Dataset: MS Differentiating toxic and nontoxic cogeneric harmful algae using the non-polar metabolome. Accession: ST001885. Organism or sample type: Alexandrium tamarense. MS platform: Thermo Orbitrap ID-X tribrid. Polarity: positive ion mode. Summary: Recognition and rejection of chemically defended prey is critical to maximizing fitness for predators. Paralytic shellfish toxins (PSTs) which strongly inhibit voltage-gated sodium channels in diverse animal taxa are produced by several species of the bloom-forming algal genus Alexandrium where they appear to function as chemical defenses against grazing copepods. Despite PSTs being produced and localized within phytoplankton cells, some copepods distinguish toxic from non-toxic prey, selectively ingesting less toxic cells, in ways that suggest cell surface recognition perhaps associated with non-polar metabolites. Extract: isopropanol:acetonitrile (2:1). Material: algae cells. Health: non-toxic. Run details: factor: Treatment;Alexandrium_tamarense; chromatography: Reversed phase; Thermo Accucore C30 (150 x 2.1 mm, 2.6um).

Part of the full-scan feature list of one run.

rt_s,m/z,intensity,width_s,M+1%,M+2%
211,852.635,5.4e5,4,60,-
211,1969.315,3.9e5,3,65,-
211,615.441,3.4e5,4,-,-
211,1969.816,3.2e5,3,-,-
211,938.708,3.1e5,6,-,-
211,790.483,1.3e6,6,-,-
211,952.687,8.6e5,4,54,-
211,1210.813,8.5e5,3,77,-
211,788.535,5.1e5,4,-,-
211,662.478,4.8e5,3,59,-
212,792.562,3.0e6,4,48,18
212,820.593,5.2e5,3,-,-
212,690.531,4.8e5,7,57,-
212,622.504,4.4e5,5,-,-
213,836.571,3.5e5,6,-,-
213,930.615,6.9e5,5,72,-
213,802.620,3.6e5,3,-,-
214,872.624,4.5e5,2,-,-
214,686.557,3.8e5,3,-,-
214,842.577,2.1e6,4,56,-
214,736.594,8.1e5,4,-,-
215,812.604,1.5e6,4,46,-
215,858.573,1.2e6,5,50,-
215,770.593,1.1e6,4,72,-
215,1675.239,1.0e6,2,-,-
215,808.050,8.2e5,6,-,-
215,821.270,7.7e5,5,-,-
215,1099.639,7.1e5,4,78,-
215,906.615,6.4e5,5,-,-
215,809.039,4.7e5,4,-,-
215,818.641,5.1e5,6,-,-
215,203.781,3.4e5,3,-,-
216,173.449,1.4e6,7,-,-
216,807.574,1.4e6,4,48,-
216,905.515,8.3e5,4,46,-
216,609.451,7.6e5,4,-,-
216,883.533,6.9e5,4,-,-
216,750.528,6.7e5,2,-,-
216,560.525,6.3e5,3,-,-
216,518.478,5.8e5,5,-,-
216,1361.009,4.5e5,3,-,-
216,203.780,4.1e5,4,-,-
216,173.448,1.5e6,4,-,-
216,591.441,5.2e5,4,-,-
216,1850.984,5.0e5,4,-,-
216,824.603,3.2e5,3,-,-
217,631.433,2.1e6,3,51,-
217,423.431,7.0e5,10,-,-
217,623.503,4.8e5,3,-,-
217,654.509,2.2e6,4,40,-
217,907.558,7.8e5,4,57,-
217,335.258,4.3e5,4,-,-
217,1468.061,3.9e5,3,-,-
217,279.159,3.8e5,4,-,-
218,770.578,2.6e6,4,57,-
218,1477.080,7.5e5,3,87,25
218,563.467,7.0e5,4,-,-
218,940.515,6.3e5,3,-,-
218,1473.017,3.7e5,2,-,-
218,768.543,3.4e5,3,-,-
218,352.357,3.1e5,4,-,-
218,674.535,3.1e5,3,-,-
219,618.513,2.8e6,4,33,-
219,632.528,2.2e6,4,36,-
219,1495.085,1.7e6,3,103,58
219,889.576,7.0e5,5,55,-
219,939.512,5.5e5,4,-,-
219,1499.061,4.9e5,2,104,-
219,553.390,1.9e6,4,47,-
219,1036.618,5.0e5,3,-,-
219,575.445,4.4e5,3,-,-
219,748.549,3.7e5,3,-,-
220,698.499,2.0e6,4,46,12
220,726.531,1.4e6,3,42,13
220,907.611,6.4e5,7,79,-
220,936.587,4.8e5,4,58,-
220,604.461,3.2e5,5,-,-
220,657.449,2.6e6,4,46,10
220,966.681,1.8e6,4,70,20
220,768.577,1.2e6,4,55,-
220,851.599,1.2e6,4,60,-
220,795.573,1.2e6,5,44,19
220,782.593,4.9e5,4,72,-
220,1232.736,4.2e5,4,-,-
220,886.571,3.9e5,3,51,27
220,635.467,3.7e5,3,-,-
221,1315.908,6.1e5,4,67,40
221,892.593,5.1e5,4,-,-
221,669.449,5.1e5,3,44,-
221,950.671,3.9e5,4,82,-
221,624.462,3.7e5,6,38,-
221,437.345,3.2e5,9,-,-
221,849.584,8.2e5,6,41,-
221,411.431,6.2e5,4,29,-
221,786.624,4.3e5,4,68,-
222,800.604,3.0e6,3,-,-
222,664.494,2.6e6,4,42,10
222,641.457,4.6e5,3,64,-
222,692.525,4.5e5,4,-,-
222,836.555,4.1e5,4,47,-
222,956.630,3.7e5,3,-,-
222,659.467,1.6e6,3,40,11
222,865.638,9.4e5,4,62,19
222,478.389,9.3e5,7,37,-
222,692.567,9.0e5,4,43,-
222,640.588,8.6e5,4,55,-
222,863.626,7.3e5,4,77,68
222,331.227,4.3e5,4,16,-
222,746.572,3.9e5,3,39,24
222,385.274,3.8e5,4,-,-
222,512.504,3.3e5,6,-,-
223,858.645,2.4e6,10,56,17
223,1339.909,1.8e6,4,101,48
223,703.505,1.6e6,5,46,13
223,436.342,1.3e6,8,-,-
223,697.423,1.2e6,5,50,11
223,405.213,1.2e6,8,22,-
223,924.692,1.0e6,7,83,26
223,688.491,5.6e5,4,-,-
223,492.405,5.5e5,8,40,-
223,416.373,4.8e5,8,40,-
223,760.588,3.9e5,4,52,-
223,338.342,3.1e5,11,-,-
224,825.583,3.2e5,6,57,-
224,1149.654,1.9e6,4,68,28
224,821.589,1.2e6,4,-,-
224,812.544,6.8e5,4,53,-
224,392.288,4.5e5,22,-,-
225,798.588,2.4e6,7,61,-
225,766.547,1.6e6,5,44,-
225,771.502,1.1e6,4,45,13
225,717.526,6.2e5,4,42,-
225,1044.668,4.8e5,4,43,-
226,838.619,2.4e6,4,56,19
226,797.518,2.1e6,3,50,12
226,820.593,4.1e5,3,-,-
226,656.525,2.5e6,3,45,10
226,937.586,8.7e5,2,57,20
226,1291.909,4.4e5,2,82,-
226,413.266,4.1e5,6,34,-
226,655.505,4.0e5,2,-,-
226,922.677,3.7e5,4,68,-
227,1075.639,9.9e5,2,61,30
227,606.530,3.5e5,2,-,-
227,903.592,3.0e5,2,-,-
227,788.604,1.6e6,3,-,-
227,842.651,9.9e5,4,61,-
227,611.467,9.7e5,3,33,-
227,907.558,6.2e5,3,51,-
227,593.457,4.4e5,2,-,-
227,835.568,3.6e5,2,81,-
228,576.462,2.2e6,7,45,-
228,564.619,6.2e5,3,-,-
228,640.493,3.8e5,2,-,-
229,688.537,4.9e5,2,-,-
229,1624.188,1.2e6,7,-,-
229,1853.253,9.5e5,3,88,-
230,807.083,2.0e6,6,-,-
230,1622.182,1.8e6,7,-,-
230,808.098,1.4e6,5,-,-
230,823.087,7.8e5,2,-,-
230,200.277,5.9e5,6,-,-
230,794.202,2.1e6,6,-,-
230,1850.981,7.0e5,7,-,-
230,670.508,6.6e5,5,-,-
231,173.448,2.7e6,6,-,-
231,1612.695,1.3e6,3,-,-
231,1611.191,1.3e6,5,-,-
231,687.534,1.2e6,6,-,-
231,200.276,7.1e5,6,-,-
231,1500.168,1.1e6,3,97,-
232,795.191,9.4e5,6,-,-
232,1623.185,2.5e6,7,-,-
232,692.531,1.7e6,6,45,-
232,1609.185,1.4e6,6,127,-
232,1612.194,1.0e6,6,-,-
233,764.544,2.7e6,3,49,-
233,1481.069,2.3e6,4,108,71
233,173.449,1.9e6,4,-,-
233,728.568,1.7e6,4,34,-
234,928.636,1.2e6,3,67,-
234,396.420,1.0e6,6,-,-
234,643.472,9.9e5,2,-,-
234,446.420,9.9e5,4,-,-
234,718.546,6.8e5,3,-,-
234,1545.097,5.0e5,3,-,-
234,831.571,3.6e5,3,-,-
235,768.578,1.8e6,4,42,-
235,661.483,1.2e6,4,51,-
235,782.593,9.1e5,3,-,-
235,1554.083,6.9e5,3,93,-
235,726.531,1.2e6,4,44,-
235,602.478,5.1e5,3,-,-
236,745.502,2.7e6,4,46,-
236,690.509,2.2e6,4,39,-
236,768.562,1.7e6,5,55,-
236,767.484,1.3e6,3,66,-
236,1507.022,6.9e5,3,61,-
236,588.499,6.2e5,4,52,-
236,1343.939,5.2e5,2,115,-
